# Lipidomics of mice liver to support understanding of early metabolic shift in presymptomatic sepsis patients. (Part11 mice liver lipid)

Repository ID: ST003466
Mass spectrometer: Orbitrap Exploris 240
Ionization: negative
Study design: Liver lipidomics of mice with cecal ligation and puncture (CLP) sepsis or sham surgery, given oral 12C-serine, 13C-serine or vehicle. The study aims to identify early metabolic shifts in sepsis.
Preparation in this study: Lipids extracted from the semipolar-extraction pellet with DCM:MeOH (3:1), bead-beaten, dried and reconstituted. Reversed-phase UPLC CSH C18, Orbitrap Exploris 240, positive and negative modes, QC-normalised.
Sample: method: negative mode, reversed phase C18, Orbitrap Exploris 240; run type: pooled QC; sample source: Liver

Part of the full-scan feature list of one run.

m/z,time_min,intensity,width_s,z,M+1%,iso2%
566.903,21.01,5.5e5,7,1,24,-
634.890,21.01,5.4e5,7,1,27,17
430.928,21.01,4.8e5,7,1,26,14
770.865,21.01,4.3e5,5,1,34,23
850.817,21.01,3.4e5,5,1,24,47
371.901,21.01,2.9e5,7,-,-,-
1012.795,21.01,2.1e5,5,-,-,-
906.840,21.01,2.0e5,5,-,-,-
784.830,21.01,1.9e5,5,-,-,-
1148.770,21.01,1.9e5,3,-,-,-
1064.810,21.01,1.8e5,5,-,-,-
844.802,21.01,1.5e5,9,1,61,-
724.872,21.02,1.3e6,6,1,11,-
294.953,21.02,1.0e6,9,1,13,16
792.860,21.02,9.6e5,6,1,19,8
740.846,21.02,6.1e5,5,-,-,-
808.834,21.02,5.3e5,5,1,28,15
718.854,21.02,5.1e5,6,1,21,14
498.915,21.02,5.0e5,6,1,21,14
702.877,21.02,4.6e5,5,1,27,17
876.821,21.02,4.2e5,5,1,38,17
928.835,21.02,4.1e5,6,1,16,-
944.808,21.02,3.4e5,4,1,31,-
922.816,21.02,3.2e5,5,1,35,-
996.822,21.02,2.9e5,5,-,-,-
838.853,21.02,2.5e5,6,1,44,-
798.809,21.02,2.5e5,8,-,-,-
1058.791,21.02,2.0e5,5,-,-,-
802.815,21.02,2.0e5,7,-,-,-
734.829,21.02,1.8e5,7,1,37,46
938.790,21.02,1.7e5,6,-,-,-
828.823,21.02,1.7e5,5,1,52,44
1080.782,21.02,1.5e5,5,-,-,-
226.966,21.03,1.1e6,11,1,12,14
604.871,21.03,7.9e5,6,-,-,-
672.858,21.03,7.1e5,5,-,-,-
650.867,21.03,6.3e5,7,1,13,-
514.893,21.03,6.0e5,7,-,-,-
536.884,21.03,5.7e5,7,-,-,-
786.841,21.03,5.0e5,6,1,25,-
468.896,21.03,4.6e5,7,-,-,-
854.829,21.03,4.2e5,5,1,18,-
866.797,21.03,3.4e5,5,-,-,-
343.995,21.03,3.1e5,14,-,-,-
990.803,21.03,2.5e5,4,-,-,-
332.922,21.03,2.1e5,5,-,-,-
400.909,21.03,2.1e5,7,-,-,-
870.803,21.03,2.0e5,5,1,40,38
1002.773,21.03,2.0e5,7,1,41,-
620.846,21.03,2.0e5,3,-,-,-
824.808,21.03,1.9e5,5,-,-,-
203.082,21.03,1.6e5,9,-,-,-
688.834,21.03,1.5e5,6,-,-,-
814.789,21.03,1.4e5,5,-,-,-
582.880,21.04,7.2e5,7,-,-,-
378.918,21.04,6.6e5,11,-,-,-
446.905,21.04,5.4e5,8,-,-,-
310.931,21.04,4.1e5,15,-,-,-
934.784,21.04,2.5e5,6,-,-,-
730.822,21.04,2.5e5,10,-,-,-
666.842,21.04,2.0e5,7,-,-,-
598.854,21.04,1.9e5,8,-,-,-
756.821,21.04,1.7e5,5,-,-,-
696.861,21.04,1.5e5,8,-,-,-
594.855,21.06,2.4e5,5,-,-,-
254.917,21.07,3.3e5,9,-,-,-
458.880,21.07,2.6e5,7,-,-,-
662.836,21.07,2.5e5,11,-,-,-
526.867,21.07,2.4e5,7,-,-,-
322.904,21.08,2.9e5,9,-,-,-
390.892,21.08,2.1e5,7,-,-,-
928.772,21.08,1.8e5,4,-,-,-
792.796,21.08,1.6e5,7,-,-,-
860.784,21.08,1.5e5,5,-,-,-
560.886,21.08,1.4e5,13,-,-,-
588.837,21.09,1.5e5,9,-,-,-
656.826,21.11,1.4e5,9,-,-,-
239.949,21.17,9.5e5,3,-,-,-
225.897,21.17,8.3e5,3,-,-,-
205.988,21.17,4.3e5,3,-,-,-
241.947,21.17,2.9e5,3,-,-,-
227.894,21.17,2.1e5,3,-,-,-
420.841,21.17,2.0e5,3,-,-,-
231.918,21.17,1.9e5,3,-,-,-
272.959,21.18,1.5e5,25,-,-,-
215.868,21.44,8.5e5,3,-,-,-
217.865,21.44,5.4e5,3,-,-,-
225.897,21.44,4.6e5,3,-,-,-
235.926,21.44,3.3e5,3,-,-,-
229.920,21.44,3.2e5,3,-,-,-
239.949,21.44,3.1e5,3,-,-,-
209.834,21.44,2.9e5,3,-,-,-
